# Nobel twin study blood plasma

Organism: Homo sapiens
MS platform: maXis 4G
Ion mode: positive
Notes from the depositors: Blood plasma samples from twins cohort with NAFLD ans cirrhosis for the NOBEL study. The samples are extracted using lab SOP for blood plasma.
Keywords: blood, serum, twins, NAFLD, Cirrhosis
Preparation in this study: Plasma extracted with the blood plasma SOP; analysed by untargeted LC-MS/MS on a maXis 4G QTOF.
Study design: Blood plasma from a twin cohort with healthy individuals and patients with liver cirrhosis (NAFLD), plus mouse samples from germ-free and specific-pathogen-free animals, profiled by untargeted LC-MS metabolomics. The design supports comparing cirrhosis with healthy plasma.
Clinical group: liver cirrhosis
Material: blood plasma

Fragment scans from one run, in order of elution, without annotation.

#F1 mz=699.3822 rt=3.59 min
strong (>30%): 699.3790 688.3899
medium (5-30%): 697.4313 697.3765 696.8696 696.3427 446.0243 331.1864 177.1140 133.0876

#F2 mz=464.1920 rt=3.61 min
strong (>30%): 464.1945 289.1642 288.1577 203.0707
medium (5-30%): 175.0792 171.0405 161.0569 160.0491 144.0525 137.0587

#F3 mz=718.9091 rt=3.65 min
strong (>30%): 710.9101 710.3907 708.4656 674.0002 648.0499 393.2000 340.1873 133.0904 110.0694 88.0477

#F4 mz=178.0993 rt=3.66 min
strong (>30%): 178.0984
medium (5-30%): 161.1055 149.0117 142.1186 136.0858 132.0018 127.0600 120.0795 108.9120 98.1035

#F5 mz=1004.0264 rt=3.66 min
strong (>30%): 945.0020 943.9875
medium (5-30%): 884.9221 727.9592 640.1534 539.5159 538.1918 511.4092 418.4259 322.2006

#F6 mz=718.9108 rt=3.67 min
strong (>30%): 689.3582 521.2982 481.2687 435.1426 328.2094 255.1193 177.1135 133.0860 89.0568 87.0427

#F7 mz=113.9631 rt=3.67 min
strong (>30%): 113.9627
medium (5-30%): 111.0771 107.0132 101.0281 100.9880 99.0163 97.0254 90.9449 80.9961 75.0099

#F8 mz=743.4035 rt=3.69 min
strong (>30%): 743.4061
medium (5-30%): 740.9391 740.8936 740.4036 712.2994 477.2625 338.2044 203.0328 133.0863 104.1058

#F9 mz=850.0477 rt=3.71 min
strong (>30%): 808.0038
medium (5-30%): 850.0460 809.0099 704.7626 675.9620 574.4696 563.9598 373.0309 267.9387 123.0835

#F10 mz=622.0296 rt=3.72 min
strong (>30%): 622.0281
medium (5-30%): 558.0212 539.9966 228.9116 225.9316
weak (<5%): 477.9830 331.9493 267.9440 248.9238 246.9190

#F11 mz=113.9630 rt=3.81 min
strong (>30%): 113.9635
medium (5-30%): 112.0392

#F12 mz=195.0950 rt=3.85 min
strong (>30%): 179.1091 171.9712 161.0661 135.0465 131.9786 131.9512 123.0419 113.9633 99.0064 95.1015

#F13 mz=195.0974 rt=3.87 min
strong (>30%): 195.0975 152.9670 138.0671 135.0444 134.0633
medium (5-30%): 170.9436 158.1781 153.0000 132.9401 125.0378

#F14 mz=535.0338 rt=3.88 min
strong (>30%): 535.0375 348.9728
medium (5-30%): 533.0364 302.9875 301.9734 293.9633 188.0710 183.9500 144.0813 142.0665

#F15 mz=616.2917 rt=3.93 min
strong (>30%): 614.3045 518.3282 184.0721 104.1079
medium (5-30%): 613.3502 580.3096 539.9943 478.1988 246.9215 226.0362

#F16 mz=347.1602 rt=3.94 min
strong (>30%): 347.1620 215.1196
medium (5-30%): 315.1294 307.1075 297.6863 269.1314 216.1191 215.0165 187.1228 116.9957

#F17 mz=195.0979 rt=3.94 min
strong (>30%): 135.0445
medium (5-30%): 172.9775 135.0177 135.0048 120.0835 89.0579 84.0200 83.0852

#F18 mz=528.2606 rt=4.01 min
strong (>30%): 528.2654 197.0819
medium (5-30%): 519.4966 336.1970 335.1913 238.0583 237.1108 209.0838 198.0853 151.0704

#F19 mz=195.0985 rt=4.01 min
strong (>30%): 195.0952 135.0420
medium (5-30%): 178.0855 175.9442 173.0104 137.0979 134.8878 131.9689 115.0048 83.0580

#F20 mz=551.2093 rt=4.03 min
strong (>30%): 551.2128 375.1788
medium (5-30%): 538.5344 526.9873 509.5172 507.4933 376.1806 210.9439 197.0796 127.0740

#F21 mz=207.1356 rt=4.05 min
strong (>30%): 207.1344
medium (5-30%): 196.0970 191.0748 189.1055 167.0303 163.1206 161.1306 151.0810 149.0632 136.0868

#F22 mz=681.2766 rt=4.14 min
strong (>30%): 429.1631 299.1383
medium (5-30%): 430.1692 393.1447 369.1496 329.1075 285.1202 271.1430 223.1225 210.0952

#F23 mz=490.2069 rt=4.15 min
strong (>30%): 490.2119 314.1748 229.0859 169.0629
medium (5-30%): 315.1745 230.0883 170.0681 163.0727 113.0779 112.0742

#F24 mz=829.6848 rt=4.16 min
strong (>30%): 829.6941
medium (5-30%): 827.7813 780.1470 493.2659 443.0009 371.0335 221.1224 217.0745 190.0922 131.0750

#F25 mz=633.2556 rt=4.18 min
strong (>30%): 345.1475 269.1272
medium (5-30%): 492.0946 346.1516 300.1384 253.1016 226.0850 211.0887 184.0688 162.0577

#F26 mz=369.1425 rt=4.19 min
strong (>30%): 369.1445 337.1129
medium (5-30%): 367.2077 357.1263 309.1583 300.1396 248.9070 219.1015 183.0247 138.0958

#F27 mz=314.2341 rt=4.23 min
strong (>30%): 255.1538 255.1165 157.0476 85.0277
medium (5-30%): 272.2697 270.0979 227.1238 219.0473 184.0742 83.0865

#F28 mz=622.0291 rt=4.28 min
strong (>30%): 622.0308
medium (5-30%): 548.0681 540.0080 331.9560 290.9282 289.9415 246.9227
weak (<5%): 393.9796 267.9410 204.9809

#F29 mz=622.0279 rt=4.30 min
strong (>30%): 622.0294
medium (5-30%): 540.0065
weak (<5%): 475.9936 351.9576 331.9479 290.9275 267.9481 227.9261 184.0710 164.9594

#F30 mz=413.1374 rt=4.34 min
strong (>30%): 142.9379
medium (5-30%): 413.1351 411.2219 375.8163 369.1026 328.0781 316.9637 272.2093 254.1971 142.0789
